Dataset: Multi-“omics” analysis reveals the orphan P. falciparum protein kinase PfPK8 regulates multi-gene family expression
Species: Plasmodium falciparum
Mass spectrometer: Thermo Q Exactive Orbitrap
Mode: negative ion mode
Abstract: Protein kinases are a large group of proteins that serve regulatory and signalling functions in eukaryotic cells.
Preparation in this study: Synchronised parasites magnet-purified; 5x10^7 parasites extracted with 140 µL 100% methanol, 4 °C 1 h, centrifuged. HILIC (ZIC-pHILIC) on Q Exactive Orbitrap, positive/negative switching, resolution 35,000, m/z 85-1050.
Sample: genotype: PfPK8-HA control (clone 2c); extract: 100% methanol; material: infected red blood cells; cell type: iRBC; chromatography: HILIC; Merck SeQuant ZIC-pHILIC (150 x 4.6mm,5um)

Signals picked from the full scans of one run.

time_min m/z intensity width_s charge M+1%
6.45 109.004 1.4e6 24 - -
6.48 744.554 1.4e6 146 - -
6.72 745.558 6.6e5 142 1 28
7.07 109.004 1.7e6 23 - -
7.28 353.049 6.2e5 7 1 20
7.33 109.004 1.7e6 20 - -
7.59 875.684 8.0e5 29 - -
7.68 114.936 1.9e6 51 1 3
7.70 873.670 1.2e6 26 1 50
7.70 293.176 9.3e5 69 1 20
7.72 227.202 5.9e6 57 - -
7.72 151.015 2.4e6 98 1 7
7.72 109.004 2.1e6 26 - -
7.72 129.092 1.6e6 20 1 8
7.72 171.103 1.0e6 10 1 12
7.72 213.161 9.8e5 19 1 12
7.72 143.108 7.6e5 26 1 11
7.72 157.123 5.9e5 109 1 12
7.72 173.082 4.5e5 10 - -
7.73 763.561 3.6e6 9 1 43
7.73 193.051 9.0e5 15 1 11
7.73 154.087 6.2e5 9 1 10
7.75 241.156 1.6e6 9 1 14
7.75 91.022 4.8e5 10 - -
7.76 115.076 7.3e6 6 1 7
7.76 228.205 9.5e5 57 - -
7.76 149.994 7.3e5 91 - -
7.76 439.329 6.4e5 7 - -
7.76 199.098 6.3e5 7 1 11
7.76 221.082 5.4e5 43 1 18
7.78 385.234 2.2e7 6 1 21
7.78 214.145 2.4e6 6 1 11
7.78 597.305 9.6e5 5 1 18
7.78 371.060 8.1e5 5 1 28
7.78 327.229 8.1e5 6 1 15
7.78 440.311 7.2e5 5 1 29
7.78 611.402 6.8e5 5 1 44
7.78 352.065 6.7e5 5 - -
7.78 242.176 5.7e5 6 - -
7.78 201.077 5.2e5 6 - -
7.78 176.021 4.5e5 5 - -
7.79 451.329 3.3e7 5 1 27
7.79 677.497 2.0e7 5 1 42
7.79 513.329 1.7e7 5 1 36
7.79 739.498 1.6e7 5 1 44
7.79 353.049 1.3e7 5 1 22
7.79 101.061 6.3e6 5 1 7
7.79 487.306 3.4e6 8 1 28
7.79 159.066 2.8e6 5 1 7
7.79 237.125 2.7e6 10 1 12
7.79 599.320 2.3e6 5 1 36
7.79 157.051 1.4e6 5 1 6
7.79 316.657 1.2e6 5 2 35
7.79 452.283 1.2e6 5 1 29
7.79 478.294 9.6e5 5 1 23
7.79 527.346 8.9e5 5 1 34
7.79 242.140 8.8e5 5 - -
7.79 667.422 7.6e5 7 2 88
7.79 467.324 7.5e5 5 - -
7.79 200.129 7.3e5 5 - -
7.79 391.285 7.3e5 5 - -
7.79 753.514 7.1e5 5 1 50
7.79 480.309 7.0e5 5 1 47
7.79 497.334 6.9e5 5 1 35
7.79 524.300 6.7e5 5 - -
7.79 157.087 6.5e5 5 - -
7.79 271.167 6.4e5 5 - -
7.79 127.076 6.3e5 5 - -
7.79 313.119 5.9e5 5 - -
7.79 171.066 5.6e5 6 - -
7.79 215.093 5.6e5 10 - -
7.79 159.103 5.4e5 5 - -
7.79 187.061 4.8e5 5 - -
7.79 805.386 4.7e5 5 1 46
7.79 185.082 4.7e5 14 - -
7.81 225.161 1.5e7 5 1 13
7.81 528.267 8.8e6 6 1 29
7.81 474.236 7.1e6 5 1 26
7.81 138.056 3.1e6 5 - -
7.81 129.056 3.1e6 5 - -
7.81 236.614 2.4e6 6 2 17
7.81 128.035 2.1e6 5 1 5
7.81 117.056 2.0e6 4 1 8
7.81 121.029 2.0e6 5 - -
7.81 127.040 2.0e6 5 1 10
7.81 187.109 1.8e6 6 1 9
7.81 143.071 1.5e6 5 1 4
7.81 201.124 1.4e6 5 1 9
7.81 634.320 1.4e6 5 1 34
7.81 134.047 1.3e6 5 - -
7.81 369.250 1.2e6 6 1 20
7.81 227.140 1.0e6 5 1 18
7.81 87.045 9.6e5 5 - -
7.81 99.009 9.5e5 4 - -
7.81 229.155 9.3e5 5 - -
7.81 85.029 8.2e5 5 - -
7.81 131.035 8.0e5 5 - -
7.81 145.051 7.8e5 5 - -
7.81 370.234 7.6e5 6 1 26
7.81 498.257 6.5e5 5 1 22
7.81 143.035 6.5e5 5 - -
7.81 457.247 6.2e5 7 2 47
7.81 122.025 6.1e5 5 - -
7.81 221.093 6.0e5 5 - -
7.81 483.318 5.8e5 6 1 36
7.81 596.402 5.7e5 6 1 33
7.81 213.012 5.2e5 5 - -
7.81 243.160 5.1e5 5 - -
7.81 190.054 4.9e5 5 - -
7.81 454.231 4.6e5 5 1 29
7.82 254.698 1.3e6 6 3 28
7.82 471.262 8.5e5 7 2 57
7.82 470.255 5.5e5 7 2 46
7.85 713.474 6.6e5 10 1 38
7.98 109.004 1.1e6 11 - -
8.02 308.125 7.9e5 33 1 17
8.16 109.004 1.1e6 17 - -
8.16 217.119 7.9e5 40 - -
8.36 300.135 4.8e5 39 - -
8.49 89.024 5.6e5 9 - -
8.50 109.004 9.3e5 11 - -
8.75 89.024 2.7e6 11 - -
8.75 109.004 1.0e6 34 - -
8.86 89.024 4.0e6 7 - -
8.91 916.599 5.0e5 109 - -
9.00 89.024 6.2e6 9 - -
9.15 613.389 1.8e6 14 1 42
9.16 89.024 8.0e6 16 1 4
9.16 220.101 7.2e6 12 1 11
9.16 458.200 1.1e6 14 1 20
9.16 109.004 8.5e5 6 1 6
9.18 237.111 8.3e5 11 - -
9.21 109.004 8.8e5 10 1 6
9.29 237.071 6.9e5 17 - -
9.31 237.123 8.2e5 9 1 9
9.32 89.024 6.5e6 7 - -
9.37 237.100 1.3e6 16 - -
9.42 237.071 9.8e5 6 - -
9.54 237.052 4.7e5 11 - -
9.59 237.066 2.1e6 5 - -
9.59 237.123 1.6e6 5 - -
9.62 109.004 8.6e5 82 - -
9.72 237.117 2.8e6 16 1 9
9.72 237.071 1.8e6 8 - -
9.72 237.059 1.2e6 5 - -
9.72 237.051 5.3e5 16 - -
9.73 237.131 6.2e5 31 - -
9.76 155.010 6.7e5 21 - -
9.83 237.066 2.7e6 5 - -
9.83 237.124 1.6e6 7 1 10
9.92 237.131 5.4e5 17 - -
9.94 237.066 1.6e6 10 - -
9.96 485.192 5.0e5 22 1 22
9.97 128.035 5.2e6 36 1 6
9.99 416.186 6.3e5 21 - -
10.05 653.282 1.7e6 20 1 34
10.07 415.183 3.1e6 21 - -
10.07 690.431 7.8e5 125 - -
10.08 237.059 8.5e5 8 1 8
10.15 135.031 2.3e6 11 1 6
10.15 237.124 1.2e6 7 - -
10.24 164.072 2.1e6 16 1 10
10.24 689.428 2.0e6 128 - -
10.40 237.111 2.6e6 10 - -
10.40 237.131 1.0e6 10 - -
10.43 123.902 4.6e5 172 - -
10.44 237.123 2.5e6 8 - -
10.44 237.052 1.1e6 11 - -
10.44 237.137 7.0e5 7 - -
10.46 237.066 4.1e6 11 - -
10.49 237.091 2.7e8 22 1 9
10.49 475.190 2.1e7 23 1 20
10.49 146.046 1.4e6 24 - -
10.51 299.092 4.7e6 23 1 11
10.52 237.059 2.6e6 8 - -
10.52 713.289 1.1e6 74 1 37
10.55 951.388 7.8e5 79 1 49
10.57 237.112 3.2e6 4 - -
10.58 1189.486 5.6e5 38 1 92
10.65 237.124 1.2e6 10 1 10
10.73 497.172 1.2e6 13 1 23
10.74 259.073 1.1e6 19 1 9
10.74 915.596 9.4e5 19 1 53
10.76 620.272 5.8e5 11 1 31
10.81 259.130 7.9e5 18 1 14
10.82 514.326 9.5e5 74 1 28
10.82 109.004 6.6e5 36 - -
10.84 130.087 6.1e6 15 1 7
10.86 267.074 4.9e5 13 1 10
10.89 740.497 5.2e5 76 1 38
10.91 382.173 4.7e6 16 1 19
10.91 233.078 5.6e5 17 1 9
10.91 438.236 5.2e5 20 - -
11.01 437.168 4.7e5 17 1 23
11.04 245.114 5.4e5 18 1 10
11.14 332.146 2.0e6 21 1 16
11.31 513.329 7.0e5 81 - -
11.36 185.093 3.6e6 16 1 8
11.40 215.104 2.9e6 18 1 10
11.48 109.004 6.5e5 12 - -
11.56 175.072 6.6e5 19 1 7
11.59 203.083 2.1e6 15 1 12
11.73 109.004 5.8e5 16 - -
11.74 166.054 1.3e6 89 - -
11.74 305.045 6.1e5 50 - -
11.81 165.019 1.4e6 108 - -
11.81 211.084 1.2e6 19 1 8
11.83 225.099 9.5e5 14 1 10
11.85 242.078 5.9e5 12 1 9
11.85 205.083 5.7e5 18 1 8
11.96 96.970 4.6e5 12 - -
11.98 135.030 1.6e6 16 1 5
12.05 251.115 5.8e5 15 1 13
12.10 197.808 7.3e5 4 - -
12.10 195.811 5.6e5 4 - -
12.21 197.808 3.7e6 4 - -
12.21 195.811 2.9e6 3 - -
12.28 150.042 6.3e5 15 - -
12.28 134.865 4.6e5 46 - -
12.31 96.970 1.0e7 11 - -
12.33 716.474 5.0e5 47 - -
12.34 179.056 2.5e6 15 - -
12.34 714.477 1.4e6 49 - -
12.34 128.072 5.5e5 14 1 9
12.34 92.928 5.4e5 13 - -
12.36 371.219 8.6e5 44 - -
12.39 245.043 3.9e6 13 1 6
12.39 197.808 2.2e6 3 - -
12.39 715.473 1.4e6 49 - -
12.39 385.234 7.8e5 167 1 24
12.42 92.928 7.8e5 5 - -
12.42 253.086 7.5e5 15 1 10
12.44 217.048 1.3e6 33 - -
12.44 302.136 5.9e5 14 1 16
12.46 197.808 8.5e6 5 - -
12.46 199.805 4.3e6 6 - -
12.46 116.072 3.0e6 13 1 6
12.46 94.925 7.0e5 8 - -
12.46 261.137 5.0e5 40 1 15
12.47 232.094 1.1e6 18 1 9
12.47 96.963 5.3e5 4 - -
12.49 229.083 5.3e5 51 1 12
12.52 92.928 9.6e5 8 - -
12.54 318.061 5.0e5 13 1 17
12.55 145.062 6.2e5 15 - -
12.57 94.925 8.3e5 4 - -
12.58 96.970 2.0e7 24 1 1
12.58 330.061 1.6e6 12 1 13
12.58 246.058 1.0e6 35 - -
12.58 113.989 4.9e5 41 - -
12.58 231.099 4.6e5 29 1 5
12.60 346.056 1.2e6 19 1 12
12.62 322.053 4.6e5 12 - -
12.65 112.994 4.8e5 8 - -
12.67 321.049 3.9e6 12 - -
12.70 197.808 3.2e6 4 - -
12.70 195.811 2.6e6 4 - -
12.70 199.805 1.6e6 4 - -
12.70 132.868 4.5e5 46 - -
12.71 112.986 2.0e7 48 - -
12.71 325.115 4.5e6 12 1 15
12.71 275.089 9.5e5 16 1 13
12.73 114.056 8.8e5 13 1 7
12.76 487.306 4.2e6 54 1 29
12.76 713.474 3.3e6 48 - -
12.76 245.078 6.8e5 16 1 10
12.78 174.986 7.3e5 54 - -
12.79 376.136 1.7e6 13 1 17
12.83 197.808 6.1e5 3 - -
12.83 195.811 4.7e5 3 - -
12.91 180.067 4.3e6 13 1 15
12.91 202.049 6.4e5 12 1 11
12.97 175.072 9.8e5 15 1 7
13.02 677.497 6.6e5 68 1 40
13.07 451.329 1.2e6 66 - -
13.07 318.077 6.7e5 16 1 15
13.07 739.498 5.2e5 66 1 73
13.09 228.099 2.4e6 15 1 10
13.09 166.054 8.2e5 71 - -
13.09 225.161 7.1e5 165 - -
13.12 195.051 5.2e5 13 1 8
13.17 513.329 6.4e5 63 - -
13.17 165.040 5.5e5 17 1 4
13.34 514.326 6.6e5 36 1 29
13.36 231.099 2.2e6 14 1 10
13.36 328.059 6.7e5 24 1 13
13.50 245.078 6.0e5 14 1 12
13.52 653.140 1.0e6 16 1 27
13.52 368.038 1.0e6 17 1 13
13.55 346.056 2.5e7 13 1 12
13.55 693.119 2.6e6 11 1 28
13.57 730.177 5.2e5 11 1 31
13.62 383.114 2.3e6 14 1 18
13.65 275.089 2.0e6 12 1 11
13.73 195.051 8.2e6 15 1 7
13.74 246.062 2.2e6 15 1 10
13.76 244.167 1.1e6 14 1 12
13.79 168.028 5.5e5 12 1 6
13.84 231.062 1.4e6 11 1 8
13.84 181.072 5.5e5 14 1 7
13.84 94.980 4.9e5 106 - -
13.86 249.055 1.3e6 11 1 9
13.89 809.155 5.0e5 12 1 36
13.91 261.073 1.1e7 13 1 11
13.97 301.053 1.4e6 13 1 10
13.97 993.657 5.8e5 9 2 68
14.00 540.053 6.8e6 14 - -
14.00 150.023 1.4e6 12 - -
14.05 662.102 3.0e7 14 1 26
14.05 969.186 2.9e6 13 1 40
14.05 272.089 2.2e6 14 - -
14.05 541.056 1.3e6 13 1 25
14.06 306.039 1.8e6 5 - -
14.06 306.124 1.0e6 7 - -
14.06 488.236 9.1e5 13 1 23
14.08 152.535 3.5e6 14 2 12
14.09 306.076 1.0e8 15 1 12
14.11 613.160 4.6e6 12 1 26
14.13 306.113 1.7e6 5 1 11
14.13 306.029 8.1e5 6 - -
14.24 471.105 3.0e6 12 1 17
14.24 412.031 1.2e6 12 1 15
14.24 328.059 6.9e5 20 1 13
14.24 778.189 5.5e5 12 1 33
14.24 459.257 4.6e5 15 1 26
14.25 382.100 6.1e5 12 1 20
14.30 165.019 1.4e6 121 - -
14.30 109.004 5.8e5 152 - -
14.32 130.051 1.1e6 12 1 6
14.32 618.158 8.9e5 9 1 22
14.35 102.056 9.3e5 6 - -
14.35 168.028 6.1e5 22 1 7
14.38 118.051 2.0e6 13 1 4
14.40 203.067 1.5e6 11 1 6
14.40 403.149 9.8e5 11 1 17
14.40 318.096 8.9e5 15 1 11
14.40 185.057 6.7e5 12 1 9
14.43 146.035 1.4e6 9 - -
14.43 146.027 5.3e5 13 - -
14.45 371.218 5.0e5 29 - -
14.45 331.056 4.5e5 15 - -
14.46 146.046 1.1e8 13 1 6
14.46 128.035 5.6e6 13 - -
14.46 315.082 2.7e6 14 1 14
14.46 102.056 1.6e6 7 1 4
14.46 293.099 1.3e6 12 1 14
14.46 598.382 9.6e5 18 1 35
14.46 824.551 6.6e5 16 1 48
14.48 423.030 5.6e5 14 - -
14.50 146.058 2.0e6 10 - -
14.50 304.115 1.2e6 11 1 13
14.50 146.030 1.1e6 7 1 10
14.51 146.061 1.1e6 13 - -
14.53 247.093 6.5e6 11 1 10
14.56 300.120 6.3e5 14 - -
14.56 146.036 5.7e5 7 - -
14.57 373.209 5.9e5 13 1 18
14.59 273.038 5.3e5 11 - -
14.60 306.050 9.8e5 11 1 11
14.60 301.066 6.9e5 7 1 11
14.65 417.163 8.2e5 11 1 18
14.65 88.040 7.3e5 7 - -
14.67 154.062 4.5e6 30 1 7
14.67 287.050 1.2e6 9 1 9
14.67 584.366 7.9e5 13 1 31
14.67 193.065 4.6e5 11 1 5
14.67 326.026 4.5e5 7 1 8
14.69 96.969 1.3e6 5 - -
14.70 171.006 6.2e6 10 1 5
14.70 304.044 1.8e6 8 1 7
14.72 132.019 8.4e5 10 - -
14.72 88.040 7.3e5 10 1 3
14.75 132.030 5.5e7 15 1 5
14.75 606.074 2.6e6 15 1 23
14.75 115.004 6.3e5 15 1 9
14.75 448.134 4.5e5 9 1 17
14.76 631.200 4.6e5 8 1 25
14.78 315.096 1.5e6 10 1 11
14.78 132.042 8.3e5 11 - -
14.80 132.022 7.2e5 10 - -
14.80 302.534 5.3e5 14 2 24
14.81 132.044 4.8e5 11 - -
14.83 117.019 5.7e6 12 1 5
14.83 426.022 2.0e6 13 1 14
14.83 147.030 6.8e5 14 1 4
14.84 244.059 2.1e7 13 1 7
14.84 96.969 8.1e6 10 - -
14.84 228.064 1.5e6 12 1 7
14.84 427.125 1.1e6 11 1 13
14.84 122.985 8.8e5 13 1 4
14.84 280.036 6.8e5 11 - -
14.84 152.012 6.7e5 11 - -
14.86 323.028 1.1e7 13 1 11
14.86 182.059 8.3e6 13 1 6
14.86 298.070 2.5e6 13 1 11
14.86 548.191 7.0e5 9 1 17
14.86 365.125 5.5e5 9 1 11
14.87 243.099 3.1e6 13 1 12
14.87 506.094 5.4e5 12 1 19
14.96 328.128 1.6e6 10 1 12
